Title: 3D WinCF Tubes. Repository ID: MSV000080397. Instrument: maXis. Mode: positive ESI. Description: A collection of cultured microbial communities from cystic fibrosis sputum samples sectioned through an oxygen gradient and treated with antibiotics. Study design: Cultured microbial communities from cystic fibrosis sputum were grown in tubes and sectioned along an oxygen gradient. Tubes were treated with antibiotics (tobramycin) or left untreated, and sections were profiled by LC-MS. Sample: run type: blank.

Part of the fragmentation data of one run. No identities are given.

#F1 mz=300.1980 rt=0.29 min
81.063 [174] | 83.082 [78] | 84.076 [81] | 85.058 [106] | 95.080 [121] | 96.030 [83] | 99.036 [239] | 102.086 [1000] | 115.034 [273] | 123.112 [323] | 126.050 [92] | 143.089 [269] | 145.045 [470] | 159.062 [347] | 162.069 [140] | 193.137 [147] | 202.105 [873] | 203.111 [230] | 216.121 [525] | 227.137 [331] | 245.149 [107] | 246.153 [84]

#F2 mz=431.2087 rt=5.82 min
83.042 [106] | 91.052 [112] | 103.048 [88] | 105.064 [123] | 107.095 [96] | 117.045 [98] | 126.051 [134] | 130.057 [90] | 133.059 [1000] | 147.066 [109] | 151.068 [161] | 202.109 [84] | 211.016 [96] | 228.116 [96] | 243.098 [110] | 265.271 [88] | 269.050 [88] | 297.174 [103] | 323.045 [107] | 325.726 [126] | 374.212 [120] | 427.268 [93]

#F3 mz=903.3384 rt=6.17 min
185.010 [101] | 250.175 [102] | 339.280 [97] | 380.361 [92] | 437.192 [341] | 437.246 [92] | 472.174 [122] | 486.188 [99] | 489.132 [1000] | 489.837 [92] | 490.138 [311] | 491.133 [480] | 491.206 [111] | 494.742 [102] | 495.168 [110] | 507.148 [246] | 507.204 [131] | 509.140 [97] | 512.086 [94] | 578.524 [92] | 661.095 [95] | 831.026 [102]

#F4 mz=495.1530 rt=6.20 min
84.078 [100] | 164.931 [125] | 191.023 [102] | 201.064 [131] | 202.123 [158] | 205.098 [106] | 239.944 [140] | 251.060 [104] | 253.982 [121] | 259.079 [137] | 262.067 [96] | 262.182 [117] | 265.175 [108] | 277.072 [290] | 337.006 [115] | 343.187 [100] | 350.852 [135] | 357.993 [140] | 386.116 [135] | 437.191 [1000] | 438.199 [256] | 453.157 [160]

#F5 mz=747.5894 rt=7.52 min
104.103 [91] | 124.993 [84] | 128.151 [67] | 133.081 [62] | 167.028 [73] | 184.070 [1000] | 184.110 [64] | 186.073 [130] | 270.231 [67] | 275.931 [73] | 286.827 [76] | 308.290 [68] | 309.131 [73] | 419.183 [84] | 420.185 [70] | 482.961 [62] | 575.504 [89] | 577.520 [117] | 589.547 [73] | 605.540 [264] | 648.595 [67] | 744.505 [67]

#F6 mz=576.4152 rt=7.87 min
98.090 [153] | 111.044 [177] | 118.030 [165] | 119.080 [159] | 127.035 [153] | 143.037 [162] | 185.077 [177] | 207.061 [206] | 210.050 [162] | 213.106 [168] | 233.078 [165] | 248.130 [159] | 300.222 [168] | 324.999 [159] | 336.823 [165] | 337.904 [159] | 393.297 [171] | 405.161 [156] | 421.201 [156] | 561.252 [298] | 574.304 [251] | 576.420 [1000]

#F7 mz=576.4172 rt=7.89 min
107.076 [171] | 117.045 [198] | 119.081 [476] | 119.862 [194] | 133.058 [238] | 133.090 [230] | 177.091 [274] | 209.077 [270] | 216.980 [222] | 229.146 [175] | 236.914 [250] | 267.153 [190] | 268.115 [222] | 292.233 [175] | 300.921 [183] | 318.946 [254] | 381.047 [194] | 405.292 [214] | 427.906 [242] | 439.197 [183] | 551.810 [175] | 576.420 [1000]

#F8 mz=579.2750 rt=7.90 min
81.061 [97] | 86.087 [100] | 118.919 [108] | 133.008 [126] | 159.076 [104] | 201.047 [95] | 225.114 [108] | 236.016 [104] | 251.091 [112] | 273.168 [86] | 293.267 [102] | 340.016 [104] | 348.733 [115] | 378.931 [93] | 437.195 [95] | 445.204 [106] | 454.094 [97] | 564.264 [99] | 575.409 [171] | 576.419 [238] | 577.137 [165] | 579.273 [1000]

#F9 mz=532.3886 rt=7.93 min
151.998 [132] | 175.030 [116] | 176.057 [113] | 184.071 [182] | 192.115 [106] | 215.995 [124] | 245.182 [121] | 261.172 [145] | 261.960 [153] | 266.276 [124] | 306.193 [158] | 312.974 [127] | 345.030 [142] | 348.098 [108] | 354.091 [161] | 361.189 [108] | 413.271 [113] | 445.246 [119] | 450.184 [119] | 453.438 [119] | 530.393 [106] | 532.391 [1000]

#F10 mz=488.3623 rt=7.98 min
96.071 [317] | 98.978 [298] | 129.066 [294] | 140.036 [336] | 154.047 [227] | 176.065 [474] | 195.930 [171] | 200.855 [242] | 202.111 [298] | 222.028 [232] | 226.081 [232] | 256.264 [275] | 258.037 [199] | 314.270 [185] | 351.250 [265] | 374.151 [185] | 414.080 [242] | 426.103 [303] | 441.700 [232] | 451.277 [189] | 466.371 [265] | 488.358 [1000]

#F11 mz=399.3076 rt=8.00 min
109.056 [89] | 135.095 [98] | 157.000 [88] | 158.999 [105] | 184.070 [110] | 185.077 [91] | 192.085 [94] | 215.040 [62] | 216.091 [96] | 217.103 [83] | 220.022 [74] | 233.047 [110] | 248.061 [64] | 252.163 [69] | 264.259 [81] | 285.114 [64] | 290.222 [67] | 311.159 [89] | 313.038 [96] | 319.184 [91] | 339.217 [74] | 399.309 [1000]

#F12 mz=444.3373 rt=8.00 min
119.038 [245] | 133.095 [188] | 137.132 [208] | 162.049 [175] | 164.923 [318] | 184.073 [233] | 200.096 [184] | 213.986 [188] | 233.864 [257] | 235.018 [241] | 238.100 [180] | 249.205 [204] | 261.127 [526] | 264.266 [171] | 317.163 [237] | 325.082 [196] | 327.696 [237] | 342.690 [184] | 360.188 [286] | 385.187 [167] | 386.788 [269] | 444.338 [1000]

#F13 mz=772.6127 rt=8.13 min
135.116 [106] | 176.068 [164] | 178.123 [112] | 184.071 [1000] | 194.999 [106] | 289.968 [108] | 324.666 [127] | 325.724 [102] | 332.000 [108] | 342.127 [115] | 402.289 [125] | 413.263 [125] | 454.908 [125] | 564.538 [117] | 593.174 [108] | 605.574 [119] | 628.537 [149] | 666.506 [121] | 676.631 [123] | 677.608 [135] | 709.525 [117] | 737.660 [123]

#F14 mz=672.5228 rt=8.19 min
89.057 [163] | 117.088 [145] | 126.051 [175] | 133.082 [1000] | 134.087 [119] | 177.109 [121] | 184.070 [145] | 204.083 [119] | 245.120 [119] | 264.266 [138] | 265.161 [119] | 290.140 [130] | 313.263 [154] | 415.255 [161] | 417.265 [117] | 438.268 [133] | 459.284 [319] | 459.340 [193] | 460.279 [124] | 493.203 [142] | 535.298 [119] | 609.203 [130]

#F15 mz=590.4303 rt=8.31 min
130.082 [469] | 147.008 [496] | 158.017 [574] | 182.074 [600] | 203.220 [487] | 220.169 [426] | 238.907 [556] | 249.157 [574] | 284.147 [496] | 285.184 [478] | 318.169 [461] | 321.140 [461] | 338.811 [418] | 417.809 [409] | 424.213 [409] | 431.218 [443] | 465.375 [556] | 519.140 [469] | 520.500 [513] | 567.261 [409] | 587.453 [513] | 590.436 [1000]

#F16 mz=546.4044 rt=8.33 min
89.051 [219] | 134.014 [211] | 175.106 [178] | 184.069 [166] | 207.078 [198] | 224.017 [207] | 233.177 [251] | 248.210 [231] | 253.142 [215] | 270.039 [235] | 278.184 [215] | 299.155 [202] | 301.138 [202] | 365.166 [178] | 388.678 [247] | 419.241 [207] | 426.812 [198] | 435.016 [211] | 486.130 [154] | 532.913 [190] | 541.686 [202] | 546.404 [1000]

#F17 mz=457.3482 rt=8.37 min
103.999 [129] | 143.987 [82] | 151.088 [137] | 163.082 [94] | 184.065 [96] | 194.020 [56] | 203.056 [96] | 209.126 [73] | 210.093 [111] | 224.056 [57] | 261.124 [78] | 264.259 [89] | 314.199 [96] | 325.034 [54] | 373.213 [85] | 375.155 [75] | 377.442 [90] | 397.652 [96] | 401.174 [99] | 438.343 [59] | 455.221 [87] | 457.351 [1000]

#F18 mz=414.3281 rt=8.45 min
86.088 [185] | 109.098 [120] | 115.955 [133] | 121.057 [192] | 124.998 [149] | 154.946 [162] | 162.046 [162] | 184.068 [493] | 207.142 [159] | 217.106 [221] | 240.036 [208] | 259.245 [240] | 264.273 [182] | 264.922 [107] | 313.189 [234] | 324.165 [159] | 339.023 [146] | 366.277 [143] | 378.146 [146] | 380.329 [169] | 414.322 [1000]

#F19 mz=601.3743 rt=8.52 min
107.042 [134] | 129.103 [144] | 147.074 [128] | 149.054 [216] | 163.107 [304] | 163.134 [118] | 164.113 [122] | 188.111 [136] | 201.091 [132] | 205.126 [178] | 219.172 [278] | 267.122 [864] | 268.129 [122] | 312.813 [120] | 323.186 [1000] | 324.185 [312] | 356.242 [130] | 415.170 [176] | 415.331 [122] | 471.237 [186] | 472.235 [134] | 527.306 [158]

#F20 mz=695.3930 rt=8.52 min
109.110 [101] | 152.897 [97] | 184.074 [164] | 240.237 [131] | 258.018 [108] | 265.272 [120] | 269.132 [187] | 298.036 [108] | 303.115 [90] | 310.317 [111] | 360.211 [136] | 401.954 [113] | 445.339 [115] | 480.341 [108] | 493.314 [90] | 521.508 [108] | 574.538 [104] | 594.361 [92] | 601.423 [101] | 610.776 [122] | 693.467 [97] | 695.398 [1000]

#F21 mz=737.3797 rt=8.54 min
80.941 [123] | 104.100 [141] | 112.106 [110] | 151.149 [117] | 164.003 [108] | 184.072 [937] | 185.070 [220] | 186.070 [112] | 369.331 [126] | 422.194 [108] | 444.383 [112] | 460.249 [108] | 556.040 [123] | 563.509 [179] | 592.519 [119] | 593.557 [155] | 606.558 [121] | 613.225 [146] | 679.421 [1000] | 680.423 [458] | 681.430 [229] | 737.382 [168]

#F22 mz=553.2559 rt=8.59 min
86.093 [103] | 119.084 [103] | 120.084 [89] | 143.037 [90] | 176.073 [76] | 182.087 [79] | 258.036 [71] | 264.010 [84] | 279.074 [82] | 283.267 [78] | 312.257 [128] | 333.188 [73] | 334.201 [78] | 376.161 [101] | 391.186 [95] | 394.484 [73] | 420.194 [81] | 426.184 [78] | 487.358 [82] | 489.013 [71] | 551.110 [74] | 553.257 [1000]

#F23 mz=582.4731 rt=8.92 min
87.040 [127] | 90.867 [121] | 102.086 [128] | 123.109 [121] | 163.113 [107] | 194.126 [123] | 229.098 [130] | 241.029 [118] | 246.144 [114] | 248.129 [130] | 252.274 [112] | 283.256 [107] | 292.146 [173] | 311.293 [250] | 312.297 [378] | 313.351 [121] | 328.312 [105] | 335.195 [253] | 368.351 [1000] | 369.355 [374] | 516.328 [114] | 582.479 [271]

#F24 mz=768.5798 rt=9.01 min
87.865 [141] | 93.067 [105] | 164.004 [218] | 184.071 [1000] | 185.068 [180] | 185.110 [116] | 195.001 [120] | 226.955 [116] | 259.060 [112] | 296.141 [150] | 301.201 [121] | 307.300 [107] | 382.317 [111] | 563.542 [150] | 583.507 [155] | 598.492 [105] | 605.550 [120] | 628.540 [130] | 707.506 [166] | 709.508 [125] | 710.516 [123] | 768.581 [121]

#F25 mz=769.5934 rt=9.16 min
62.955 [80] | 105.064 [88] | 128.147 [82] | 146.978 [165] | 164.006 [99] | 184.070 [1000] | 189.109 [89] | 194.106 [99] | 195.005 [88] | 263.236 [97] | 291.177 [85] | 297.277 [88] | 316.296 [86] | 403.282 [111] | 502.705 [82] | 526.280 [94] | 560.530 [89] | 631.559 [83] | 730.470 [100] | 766.545 [111] | 766.612 [83] | 769.604 [112]

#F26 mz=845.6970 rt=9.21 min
166.112 [80] | 184.071 [1000] | 208.885 [89] | 231.151 [89] | 234.174 [100] | 239.227 [80] | 264.932 [77] | 265.158 [80] | 309.219 [104] | 311.292 [118] | 385.233 [81] | 512.221 [89] | 659.613 [98] | 660.624 [87] | 661.606 [178] | 663.584 [80] | 691.688 [80] | 782.629 [78] | 829.718 [84] | 839.445 [77] | 842.650 [160] | 843.519 [101]

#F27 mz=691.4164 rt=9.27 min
85.094 [101] | 184.073 [163] | 220.180 [206] | 239.236 [139] | 319.230 [133] | 330.165 [120] | 353.275 [118] | 356.031 [103] | 362.001 [109] | 381.290 [120] | 435.281 [110] | 461.318 [107] | 481.263 [122] | 503.248 [114] | 549.346 [116] | 551.490 [210] | 592.519 [120] | 643.507 [133] | 645.384 [101] | 689.409 [109] | 689.678 [101] | 691.417 [1000]

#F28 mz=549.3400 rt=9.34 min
123.041 [125] | 139.070 [254] | 161.050 [115] | 165.110 [119] | 185.078 [190] | 186.081 [167] | 196.981 [115] | 205.084 [202] | 207.065 [194] | 246.142 [127] | 258.129 [121] | 306.172 [133] | 307.300 [115] | 311.303 [146] | 320.663 [127] | 377.187 [256] | 381.143 [115] | 439.214 [162] | 440.235 [131] | 490.329 [121] | 491.331 [137] | 549.337 [1000]

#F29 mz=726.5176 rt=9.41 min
85.067 [117] | 109.094 [122] | 116.989 [124] | 123.120 [124] | 135.114 [122] | 145.995 [144] | 173.016 [132] | 175.130 [126] | 184.070 [1000] | 185.069 [132] | 291.211 [119] | 337.271 [267] | 337.320 [177] | 349.253 [148] | 392.296 [130] | 465.286 [132] | 503.311 [117] | 584.505 [139] | 589.553 [232] | 628.529 [121] | 666.484 [161] | 668.501 [179]

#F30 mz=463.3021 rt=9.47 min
92.890 [123] | 104.100 [116] | 111.109 [109] | 130.091 [153] | 133.102 [123] | 134.996 [116] | 141.055 [135] | 143.058 [167] | 167.092 [144] | 173.097 [142] | 180.084 [133] | 208.041 [112] | 226.969 [112] | 241.189 [130] | 257.099 [165] | 257.874 [126] | 263.013 [121] | 271.249 [133] | 283.250 [112] | 351.176 [563] | 397.264 [151] | 463.300 [1000]

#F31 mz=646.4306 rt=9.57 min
205.088 [252] | 205.109 [138] | 216.094 [141] | 223.096 [469] | 234.146 [337] | 241.106 [234] | 242.104 [194] | 264.269 [188] | 274.141 [192] | 280.159 [194] | 283.114 [165] | 284.121 [143] | 320.151 [343] | 322.160 [141] | 534.304 [262] | 584.386 [159] | 585.388 [151] | 586.404 [169] | 589.360 [219] | 644.416 [866] | 644.598 [138] | 646.429 [1000]

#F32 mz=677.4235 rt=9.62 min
83.009 [201] | 138.090 [142] | 184.024 [142] | 209.112 [152] | 215.070 [163] | 235.122 [156] | 286.250 [147] | 289.170 [171] | 297.093 [199] | 311.258 [149] | 312.662 [142] | 325.273 [199] | 369.220 [156] | 416.012 [161] | 443.692 [149] | 533.589 [175] | 535.468 [154] | 562.339 [152] | 617.406 [194] | 618.402 [168] | 619.400 [163] | 677.422 [1000]

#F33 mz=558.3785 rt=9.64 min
85.021 [149] | 163.105 [159] | 177.089 [142] | 179.067 [235] | 181.117 [380] | 190.120 [146] | 197.079 [170] | 207.095 [175] | 208.133 [156] | 216.101 [148] | 234.107 [190] | 236.126 [282] | 239.092 [211] | 254.134 [214] | 276.114 [137] | 334.117 [129] | 334.159 [143] | 336.138 [161] | 446.250 [708] | 447.252 [156] | 448.267 [320] | 558.377 [1000]

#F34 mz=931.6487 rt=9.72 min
155.006 [66] | 171.062 [124] | 184.077 [134] | 305.981 [68] | 338.262 [58] | 454.166 [61] | 457.213 [68] | 472.352 [59] | 477.319 [1000] | 477.372 [79] | 478.324 [228] | 480.354 [80] | 559.514 [62] | 728.575 [67] | 762.606 [82] | 783.497 [66] | 790.557 [64] | 804.535 [72] | 819.455 [60] | 823.546 [67] | 886.426 [73] | 929.563 [62]

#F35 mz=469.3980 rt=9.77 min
109.058 [138] | 121.106 [138] | 125.057 [199] | 134.091 [167] | 135.042 [194] | 136.107 [1000] | 137.107 [196] | 139.035 [141] | 150.089 [277] | 151.091 [145] | 153.051 [502] | 155.100 [268] | 164.102 [348] | 168.097 [286] | 171.067 [310] | 182.115 [489] | 192.098 [232] | 200.125 [181] | 210.107 [768] | 211.112 [241] | 228.122 [150] | 361.256 [143]

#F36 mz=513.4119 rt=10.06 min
109.094 [70] | 131.089 [53] | 159.091 [70] | 165.084 [78] | 165.123 [59] | 176.061 [88] | 177.106 [56] | 182.893 [59] | 199.132 [68] | 233.187 [59] | 254.051 [75] | 268.809 [55] | 284.822 [53] | 332.138 [60] | 408.782 [73] | 436.440 [71] | 453.798 [63] | 470.998 [69] | 510.594 [55] | 511.401 [71] | 511.659 [91] | 513.409 [1000]

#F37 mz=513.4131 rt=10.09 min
95.080 [67] | 107.044 [59] | 111.109 [59] | 119.049 [48] | 127.069 [49] | 131.080 [55] | 179.037 [72] | 202.100 [44] | 219.169 [49] | 305.199 [57] | 322.239 [45] | 336.819 [41] | 354.061 [52] | 369.323 [48] | 398.367 [54] | 426.787 [56] | 431.033 [44] | 455.260 [63] | 473.244 [45] | 493.539 [58] | 511.396 [56] | 513.414 [1000]

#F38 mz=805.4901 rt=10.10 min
184.071 [685] | 267.123 [205] | 320.297 [120] | 323.189 [115] | 333.889 [119] | 415.174 [760] | 416.184 [142] | 471.238 [905] | 472.241 [137] | 527.303 [1000] | 528.303 [439] | 529.314 [175] | 563.232 [287] | 564.228 [137] | 570.305 [124] | 583.238 [169] | 583.367 [132] | 619.295 [147] | 638.290 [119] | 675.349 [189] | 676.000 [132] | 677.353 [120]

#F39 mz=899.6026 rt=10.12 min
89.100 [102] | 97.118 [113] | 99.073 [100] | 184.065 [78] | 207.995 [81] | 209.000 [74] | 211.005 [91] | 219.172 [399] | 220.174 [77] | 261.192 [81] | 283.020 [66] | 287.165 [73] | 414.189 [68] | 420.798 [103] | 474.096 [75] | 551.517 [68] | 592.361 [85] | 787.464 [77] | 829.542 [73] | 861.499 [68] | 897.761 [93] | 899.610 [1000]

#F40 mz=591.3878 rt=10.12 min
86.089 [166] | 121.060 [449] | 135.112 [149] | 139.067 [134] | 147.035 [141] | 151.067 [134] | 169.089 [173] | 185.077 [222] | 193.051 [134] | 195.063 [546] | 213.074 [893] | 248.126 [178] | 310.308 [207] | 389.227 [181] | 405.301 [139] | 419.244 [207] | 479.266 [139] | 480.262 [334] | 481.279 [185] | 482.279 [334] | 533.376 [439] | 591.387 [1000]

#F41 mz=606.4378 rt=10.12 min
111.090 [147] | 129.076 [162] | 134.088 [139] | 176.113 [132] | 192.071 [139] | 201.123 [159] | 235.139 [149] | 276.158 [289] | 304.152 [279] | 322.164 [1000] | 323.168 [299] | 325.225 [147] | 325.313 [149] | 333.200 [144] | 389.288 [137] | 434.288 [174] | 435.296 [162] | 455.379 [169] | 546.409 [172] | 547.426 [134] | 604.579 [199] | 606.438 [266]

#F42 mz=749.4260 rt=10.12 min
121.096 [89] | 139.977 [89] | 184.071 [1000] | 185.069 [215] | 254.981 [116] | 265.249 [94] | 308.294 [96] | 387.286 [132] | 416.184 [137] | 437.134 [105] | 471.242 [84] | 519.354 [90] | 527.308 [109] | 570.571 [100] | 604.545 [86] | 605.550 [208] | 606.554 [190] | 607.544 [122] | 611.532 [92] | 746.607 [151] | 747.500 [99] | 747.603 [96]

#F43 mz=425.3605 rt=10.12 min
100.071 [112] | 102.088 [91] | 105.066 [104] | 109.096 [108] | 123.113 [69] | 166.115 [46] | 181.043 [86] | 184.067 [109] | 184.879 [129] | 190.018 [75] | 228.866 [68] | 240.018 [45] | 241.115 [84] | 285.141 [65] | 341.322 [101] | 341.348 [43] | 360.796 [57] | 363.194 [46] | 368.227 [95] | 376.937 [65] | 423.121 [71] | 425.360 [1000]

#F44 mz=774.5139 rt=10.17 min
50.008 [165] | 98.978 [158] | 101.064 [150] | 120.961 [160] | 159.044 [158] | 184.072 [910] | 205.047 [188] | 260.164 [150] | 272.161 [158] | 295.113 [391] | 296.172 [150] | 303.174 [150] | 334.168 [266] | 337.130 [163] | 352.169 [163] | 665.339 [180] | 714.501 [216] | 715.497 [198] | 716.473 [158] | 771.512 [183] | 772.499 [481] | 774.513 [1000]

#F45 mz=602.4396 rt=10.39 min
94.121 [111] | 121.095 [112] | 133.060 [158] | 161.054 [165] | 179.066 [180] | 207.061 [425] | 208.064 [156] | 225.073 [941] | 226.072 [208] | 242.850 [161] | 281.139 [148] | 299.148 [158] | 337.197 [134] | 433.251 [180] | 488.296 [232] | 488.654 [112] | 490.313 [251] | 491.319 [117] | 493.278 [362] | 494.287 [108] | 545.378 [243] | 602.438 [1000]

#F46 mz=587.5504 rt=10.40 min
115.083 [82] | 135.121 [77] | 147.033 [83] | 158.966 [79] | 173.092 [85] | 218.920 [85] | 233.016 [85] | 267.221 [83] | 274.932 [96] | 297.130 [92] | 323.299 [105] | 373.161 [76] | 389.290 [87] | 401.313 [79] | 471.330 [89] | 514.545 [77] | 520.256 [74] | 551.227 [79] | 585.347 [83] | 585.429 [77] | 585.617 [121] | 587.553 [1000]

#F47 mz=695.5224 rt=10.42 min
69.059 [82] | 133.093 [72] | 157.087 [78] | 164.072 [101] | 176.015 [73] | 184.068 [126] | 243.083 [76] | 251.093 [122] | 256.132 [189] | 274.141 [172] | 275.149 [91] | 302.134 [109] | 303.139 [107] | 320.149 [1000] | 321.156 [281] | 321.209 [94] | 322.157 [134] | 376.212 [74] | 394.225 [103] | 395.224 [70] | 508.337 [72] | 692.470 [82]

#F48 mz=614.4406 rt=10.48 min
53.906 [62] | 101.062 [58] | 162.051 [73] | 179.101 [57] | 181.048 [78] | 190.019 [53] | 232.154 [54] | 266.819 [56] | 276.118 [71] | 282.820 [54] | 284.102 [57] | 295.027 [53] | 367.938 [55] | 390.200 [71] | 391.215 [53] | 446.253 [55] | 466.445 [58] | 502.318 [446] | 503.320 [141] | 558.378 [79] | 612.678 [55] | 614.438 [1000]

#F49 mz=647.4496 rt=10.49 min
86.053 [128] | 87.977 [120] | 104.001 [145] | 123.050 [133] | 147.055 [126] | 184.068 [141] | 204.214 [128] | 206.017 [112] | 209.083 [135] | 216.024 [126] | 216.921 [143] | 256.259 [118] | 262.251 [217] | 322.993 [124] | 380.229 [158] | 395.181 [116] | 406.200 [135] | 406.840 [143] | 517.337 [128] | 535.323 [244] | 560.395 [126] | 647.448 [1000]

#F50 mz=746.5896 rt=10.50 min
95.078 [86] | 104.005 [88] | 141.177 [81] | 162.954 [89] | 184.071 [1000] | 185.073 [99] | 186.086 [106] | 194.997 [74] | 235.055 [80] | 244.051 [79] | 284.155 [81] | 293.210 [73] | 308.298 [73] | 358.253 [73] | 361.965 [74] | 396.193 [86] | 419.254 [75] | 463.214 [138] | 603.533 [264] | 604.542 [147] | 605.550 [179] | 606.551 [144]

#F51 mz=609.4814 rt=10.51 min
93.040 [93] | 125.066 [98] | 151.090 [82] | 174.126 [86] | 176.104 [98] | 176.139 [82] | 177.122 [140] | 202.121 [269] | 204.137 [1000] | 220.139 [99] | 221.127 [98] | 248.122 [128] | 249.126 [97] | 266.132 [78] | 276.120 [551] | 277.123 [188] | 294.937 [81] | 310.308 [117] | 311.131 [90] | 350.193 [87] | 430.141 [97] | 606.399 [124]

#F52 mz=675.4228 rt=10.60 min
88.039 [60] | 108.089 [55] | 119.079 [49] | 120.095 [49] | 121.082 [54] | 122.979 [57] | 140.064 [52] | 155.110 [55] | 210.056 [53] | 267.865 [46] | 282.278 [50] | 316.180 [50] | 323.188 [53] | 324.971 [51] | 351.258 [53] | 365.026 [53] | 419.184 [47] | 495.104 [57] | 576.517 [46] | 672.602 [88] | 673.597 [57] | 675.422 [1000]

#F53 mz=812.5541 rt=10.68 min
87.038 [125] | 101.092 [254] | 175.138 [135] | 184.069 [1000] | 200.113 [121] | 205.132 [123] | 216.922 [204] | 229.140 [143] | 233.171 [127] | 235.155 [125] | 255.149 [117] | 262.166 [131] | 276.146 [117] | 291.225 [115] | 432.281 [113] | 475.274 [129] | 622.484 [123] | 644.528 [143] | 717.650 [143] | 737.564 [113] | 748.493 [139] | 810.590 [454]

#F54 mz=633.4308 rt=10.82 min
101.066 [128] | 109.058 [115] | 197.081 [115] | 199.000 [130] | 220.924 [121] | 221.045 [126] | 223.051 [108] | 233.025 [126] | 241.068 [113] | 250.165 [139] | 251.119 [119] | 277.107 [132] | 295.114 [106] | 297.119 [145] | 311.997 [128] | 315.130 [121] | 367.978 [132] | 373.935 [106] | 447.727 [124] | 521.303 [108] | 629.444 [117] | 633.429 [1000]

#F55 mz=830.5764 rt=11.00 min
184.071 [261] | 202.122 [155] | 226.949 [125] | 238.035 [145] | 264.272 [153] | 295.115 [143] | 300.064 [125] | 322.096 [124] | 334.161 [207] | 394.200 [130] | 448.233 [125] | 465.217 [114] | 516.766 [131] | 675.519 [118] | 689.642 [118] | 762.529 [116] | 768.535 [122] | 770.550 [112] | 784.070 [114] | 827.651 [116] | 828.561 [1000] | 830.573 [936]

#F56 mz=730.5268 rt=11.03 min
120.086 [162] | 184.070 [647] | 187.073 [285] | 233.078 [587] | 237.074 [204] | 251.088 [213] | 261.075 [215] | 279.085 [1000] | 280.092 [474] | 294.131 [198] | 297.092 [657] | 298.102 [208] | 299.995 [145] | 312.149 [170] | 353.157 [436] | 409.225 [174] | 477.317 [185] | 561.350 [185] | 570.429 [185] | 727.622 [179] | 728.504 [238] | 730.524 [660]

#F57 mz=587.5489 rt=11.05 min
134.994 [102] | 151.981 [173] | 153.934 [160] | 154.116 [152] | 158.015 [115] | 162.903 [175] | 184.899 [181] | 212.028 [165] | 270.935 [136] | 284.815 [123] | 288.947 [118] | 305.150 [141] | 339.053 [144] | 341.025 [118] | 375.214 [128] | 401.154 [149] | 448.305 [141] | 459.324 [131] | 584.604 [233] | 585.596 [144] | 585.624 [220] | 587.552 [1000]

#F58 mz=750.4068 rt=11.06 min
125.087 [173] | 176.990 [139] | 184.072 [501] | 190.018 [155] | 199.158 [166] | 223.239 [134] | 240.795 [159] | 283.267 [155] | 305.289 [136] | 307.293 [176] | 312.044 [143] | 340.130 [152] | 362.304 [152] | 432.049 [146] | 629.562 [150] | 633.398 [217] | 708.308 [143] | 709.380 [1000] | 710.389 [813] | 711.382 [388] | 712.384 [582] | 748.498 [372]

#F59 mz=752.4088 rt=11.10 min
54.926 [68] | 126.093 [75] | 164.004 [123] | 168.032 [81] | 175.130 [75] | 233.023 [68] | 243.290 [78] | 404.077 [70] | 419.314 [74] | 489.304 [69] | 541.363 [70] | 590.509 [72] | 694.504 [85] | 709.379 [1000] | 710.382 [615] | 711.382 [419] | 712.382 [323] | 713.390 [136] | 748.495 [174] | 749.508 [72] | 749.547 [76] | 749.656 [113]

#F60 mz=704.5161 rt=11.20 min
120.083 [469] | 147.009 [383] | 155.178 [371] | 162.988 [364] | 184.071 [1000] | 208.886 [377] | 232.900 [401] | 239.238 [340] | 243.931 [340] | 258.010 [395] | 269.244 [352] | 270.878 [383] | 272.979 [439] | 274.884 [383] | 322.304 [364] | 476.320 [494] | 563.497 [809] | 564.498 [389] | 564.532 [383] | 605.543 [352] | 613.604 [358] | 645.541 [506]
